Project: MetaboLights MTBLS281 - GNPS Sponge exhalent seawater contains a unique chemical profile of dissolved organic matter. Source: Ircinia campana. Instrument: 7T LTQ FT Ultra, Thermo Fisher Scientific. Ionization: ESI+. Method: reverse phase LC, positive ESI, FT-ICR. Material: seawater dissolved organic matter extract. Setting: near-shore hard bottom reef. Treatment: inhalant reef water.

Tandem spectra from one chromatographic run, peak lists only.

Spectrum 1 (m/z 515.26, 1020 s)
ion 231.163: 4,
ion 257.206: 4,
ion 387.252: 21,
ion 451.085: 7,
ion 453.263: 10,
ion 455.277: 6,
ion 469.136: 17,
ion 470.095: 7,
ion 471.077: 6,
ion 479.104: 18,
ion 483.148: 6,
ion 495.976: 4,
ion 497.125: 100,
ion 498.006: 10

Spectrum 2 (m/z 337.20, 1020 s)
ion 207.139: 6,
ion 235.097: 17,
ion 263.215: 5,
ion 273.147: 7,
ion 275.311: 4,
ion 277.075: 10,
ion 281.072: 4,
ion 288.924: 17,
ion 291.062: 19,
ion 301.191: 16,
ion 305.054: 6,
ion 309.341: 5,
ion 319.054: 100,
ion 320.085: 5

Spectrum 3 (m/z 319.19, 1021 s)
ion 227.139: 3,
ion 237.031: 3,
ion 245.009: 5,
ion 255.145: 10,
ion 257.022: 5,
ion 259.266: 10,
ion 261.210: 3,
ion 273.077: 16,
ion 275.249: 5,
ion 277.185: 4,
ion 283.061: 13,
ion 291.199: 3,
ion 301.074: 100,
ion 302.007: 3

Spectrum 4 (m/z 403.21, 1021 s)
ion 326.934: 3,
ion 329.299: 3,
ion 339.061: 7,
ion 340.096: 3,
ion 343.080: 5,
ion 349.207: 5,
ion 357.103: 30,
ion 358.089: 5,
ion 367.040: 13,
ion 371.061: 6,
ion 375.249: 3,
ion 384.256: 5,
ion 385.051: 100,
ion 386.128: 5

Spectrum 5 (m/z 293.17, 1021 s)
ion 187.156: 4,
ion 205.099: 4,
ion 219.235: 12,
ion 229.210: 7,
ion 231.177: 5,
ion 233.076: 8,
ion 237.086: 4,
ion 247.086: 16,
ion 249.181: 5,
ion 251.246: 4,
ion 257.096: 19,
ion 265.087: 10,
ion 275.065: 100,
ion 276.113: 5

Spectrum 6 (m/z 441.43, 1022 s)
ion 283.210: 5,
ion 314.100: 5,
ion 323.937: 5,
ion 378.302: 4,
ion 381.140: 6,
ion 387.194: 7,
ion 395.033: 9,
ion 396.038: 11,
ion 397.219: 10,
ion 405.128: 23,
ion 406.218: 4,
ion 413.106: 6,
ion 423.128: 100,
ion 424.081: 23

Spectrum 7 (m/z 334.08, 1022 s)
ion 272.112: 8,
ion 273.049: 15,
ion 274.097: 8,
ion 276.863: 6,
ion 287.200: 13,
ion 288.102: 21,
ion 289.103: 28,
ion 297.157: 13,
ion 298.046: 8,
ion 302.142: 8,
ion 306.334: 7,
ion 315.152: 61,
ion 316.199: 100,
ion 317.117: 20

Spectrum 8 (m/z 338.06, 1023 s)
ion 193.055: 50,
ion 210.164: 100,
ion 211.181: 82,
ion 235.207: 10,
ion 276.848: 17,
ion 292.190: 14,
ion 293.170: 29,
ion 301.181: 13,
ion 302.192: 10,
ion 303.283: 14,
ion 319.156: 86,
ion 320.079: 92,
ion 321.025: 67,
ion 324.154: 16

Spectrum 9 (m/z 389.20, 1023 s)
ion 229.235: 4,
ion 247.114: 4,
ion 271.224: 5,
ion 325.225: 8,
ion 327.270: 6,
ion 329.188: 8,
ion 331.219: 5,
ion 335.260: 6,
ion 343.133: 15,
ion 345.082: 14,
ion 353.087: 12,
ion 357.232: 3,
ion 361.138: 5,
ion 371.175: 100

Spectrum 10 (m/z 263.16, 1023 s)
ion 175.153: 5,
ion 189.095: 3,
ion 199.126: 4,
ion 201.028: 3,
ion 203.109: 15,
ion 205.194: 4,
ion 207.122: 3,
ion 217.016: 15,
ion 218.943: 4,
ion 221.159: 7,
ion 227.047: 12,
ion 230.983: 3,
ion 235.071: 9,
ion 245.080: 100

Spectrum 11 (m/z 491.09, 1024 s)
ion 327.179: 5,
ion 345.124: 4,
ion 363.172: 5,
ion 401.164: 4,
ion 403.102: 3,
ion 427.056: 7,
ion 428.184: 4,
ion 437.172: 6,
ion 445.191: 11,
ion 446.231: 5,
ion 455.120: 25,
ion 472.204: 28,
ion 472.988: 100,
ion 473.708: 5

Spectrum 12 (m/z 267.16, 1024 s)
ion 123.021: 26,
ion 161.056: 3,
ion 167.052: 3,
ion 171.004: 3,
ion 179.025: 14,
ion 203.110: 6,
ion 207.031: 14,
ion 213.220: 3,
ion 221.106: 11,
ion 231.094: 20,
ion 235.150: 10,
ion 238.919: 3,
ion 249.116: 100,
ion 250.204: 3

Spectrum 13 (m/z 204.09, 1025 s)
ion 125.966: 53,
ion 133.969: 2,
ion 138.068: 9,
ion 144.126: 3,
ion 158.180: 2,
ion 161.128: 2,
ion 162.017: 7,
ion 163.042: 3,
ion 167.930: 30,
ion 176.012: 6,
ion 185.998: 100

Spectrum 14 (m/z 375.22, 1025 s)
ion 247.200: 3,
ion 287.132: 4,
ion 311.016: 6,
ion 313.207: 3,
ion 315.189: 5,
ion 317.185: 4,
ion 328.299: 8,
ion 329.168: 13,
ion 331.196: 5,
ion 339.125: 15,
ion 343.181: 3,
ion 356.213: 11,
ion 357.106: 100,
ion 358.042: 5

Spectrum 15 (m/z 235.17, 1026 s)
ion 145.106: 4,
ion 146.945: 3,
ion 161.139: 3,
ion 173.103: 6,
ion 175.069: 10,
ion 179.034: 21,
ion 188.999: 14,
ion 190.933: 5,
ion 193.008: 7,
ion 199.107: 5,
ion 202.896: 4,
ion 207.081: 6,
ion 217.140: 100,
ion 217.948: 3

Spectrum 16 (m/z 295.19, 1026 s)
ion 107.029: 6,
ion 159.107: 7,
ion 180.909: 4,
ion 221.164: 4,
ion 235.198: 11,
ion 238.946: 6,
ion 249.037: 19,
ion 251.144: 8,
ion 253.097: 4,
ion 259.063: 16,
ion 263.037: 5,
ion 267.135: 8,
ion 277.116: 100,
ion 278.107: 5

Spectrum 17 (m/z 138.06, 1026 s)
ion 56.948: 3,
ion 82.051: 2,
ion 94.881: 6,
ion 95.928: 100,
ion 96.899: 56,
ion 109.967: 34,
ion 110.929: 4,
ion 120.094: 49,
ion 121.078: 8

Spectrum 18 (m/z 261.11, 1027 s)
ion 161.089: 4,
ion 187.089: 4,
ion 199.106: 5,
ion 201.098: 19,
ion 203.198: 4,
ion 204.993: 12,
ion 215.121: 31,
ion 217.208: 6,
ion 218.236: 4,
ion 219.120: 19,
ion 224.972: 8,
ion 233.134: 10,
ion 243.040: 100,
ion 246.013: 4

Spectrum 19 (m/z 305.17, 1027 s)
ion 203.181: 7,
ion 217.193: 6,
ion 231.069: 7,
ion 241.107: 6,
ion 243.148: 5,
ion 245.142: 9,
ion 247.166: 19,
ion 249.021: 5,
ion 259.079: 21,
ion 261.099: 3,
ion 269.173: 12,
ion 277.067: 7,
ion 286.221: 6,
ion 287.127: 100

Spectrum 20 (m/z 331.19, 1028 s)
ion 203.012: 4,
ion 232.961: 4,
ion 253.106: 4,
ion 257.209: 6,
ion 267.199: 6,
ion 269.196: 3,
ion 271.111: 8,
ion 273.211: 4,
ion 285.107: 15,
ion 287.087: 4,
ion 288.957: 5,
ion 295.050: 19,
ion 303.168: 5,
ion 313.129: 100

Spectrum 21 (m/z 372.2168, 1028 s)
ion 258.000: 3,
ion 270.222: 3,
ion 290.177: 3,
ion 308.070: 5,
ion 309.039: 2,
ion 311.132: 2,
ion 318.173: 2,
ion 326.240: 4,
ion 327.078: 4,
ion 328.206: 2,
ion 336.217: 41,
ion 353.108: 2,
ion 354.151: 100,
ion 354.991: 11

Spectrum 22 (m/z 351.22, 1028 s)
ion 250.885: 5,
ion 259.204: 4,
ion 273.075: 4,
ion 279.005: 5,
ion 287.084: 9,
ion 291.208: 6,
ion 293.139: 4,
ion 305.122: 14,
ion 306.109: 5,
ion 306.942: 6,
ion 315.041: 18,
ion 321.242: 5,
ion 333.102: 100,
ion 334.171: 6

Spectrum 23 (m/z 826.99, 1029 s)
ion 478.278: 9,
ion 612.060: 7,
ion 739.262: 12,
ion 747.054: 12,
ion 763.011: 13,
ion 773.216: 10,
ion 782.319: 10,
ion 783.183: 13,
ion 790.171: 12,
ion 791.794: 12,
ion 805.244: 12,
ion 808.378: 100,
ion 809.089: 22,
ion 817.809: 7

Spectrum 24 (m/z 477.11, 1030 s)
ion 323.139: 12,
ion 337.035: 7,
ion 413.289: 10,
ion 414.185: 5,
ion 417.250: 6,
ion 423.301: 6,
ion 431.146: 21,
ion 433.198: 6,
ion 440.183: 11,
ion 441.131: 28,
ion 442.056: 5,
ion 458.132: 39,
ion 459.072: 100,
ion 460.117: 6

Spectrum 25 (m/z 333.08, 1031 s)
ion 251.295: 6,
ion 255.117: 7,
ion 269.141: 9,
ion 271.054: 15,
ion 273.114: 7,
ion 287.061: 32,
ion 289.107: 9,
ion 297.216: 15,
ion 301.186: 5,
ion 305.068: 10,
ion 314.144: 15,
ion 315.133: 100,
ion 316.045: 6

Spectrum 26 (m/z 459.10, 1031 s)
ion 249.165: 19,
ion 277.083: 11,
ion 295.113: 22,
ion 296.228: 13,
ion 313.098: 26,
ion 331.087: 11,
ion 395.171: 14,
ion 401.141: 13,
ion 413.068: 17,
ion 414.215: 12,
ion 423.130: 34,
ion 440.213: 39,
ion 441.152: 100,
ion 442.202: 9

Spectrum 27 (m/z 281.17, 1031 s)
ion 175.150: 3,
ion 195.238: 3,
ion 207.148: 3,
ion 219.143: 3,
ion 221.024: 5,
ion 225.078: 3,
ion 227.153: 3,
ion 235.134: 13,
ion 236.038: 4,
ion 237.213: 4,
ion 245.097: 19,
ion 253.164: 9,
ion 263.066: 100,
ion 264.244: 7

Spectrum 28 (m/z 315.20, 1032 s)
ion 217.032: 3,
ion 228.946: 4,
ion 241.155: 12,
ion 251.200: 5,
ion 255.291: 5,
ion 258.977: 8,
ion 269.120: 21,
ion 269.967: 3,
ion 271.145: 6,
ion 272.944: 3,
ion 279.128: 16,
ion 287.106: 13,
ion 297.081: 100,
ion 298.078: 7

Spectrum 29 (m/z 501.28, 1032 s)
ion 356.184: 3,
ion 373.183: 13,
ion 385.128: 3,
ion 403.150: 3,
ion 423.147: 5,
ion 427.069: 3,
ion 437.104: 4,
ion 439.046: 3,
ion 455.032: 11,
ion 457.262: 8,
ion 465.164: 17,
ion 483.070: 100,
ion 483.923: 16,
ion 492.042: 3

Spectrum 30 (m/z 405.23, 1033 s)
ion 278.017: 5,
ion 333.060: 4,
ion 341.262: 6,
ion 343.135: 5,
ion 345.072: 7,
ion 351.282: 4,
ion 359.135: 20,
ion 360.364: 5,
ion 361.060: 4,
ion 369.197: 25,
ion 372.961: 8,
ion 377.209: 5,
ion 387.200: 100,
ion 388.158: 5
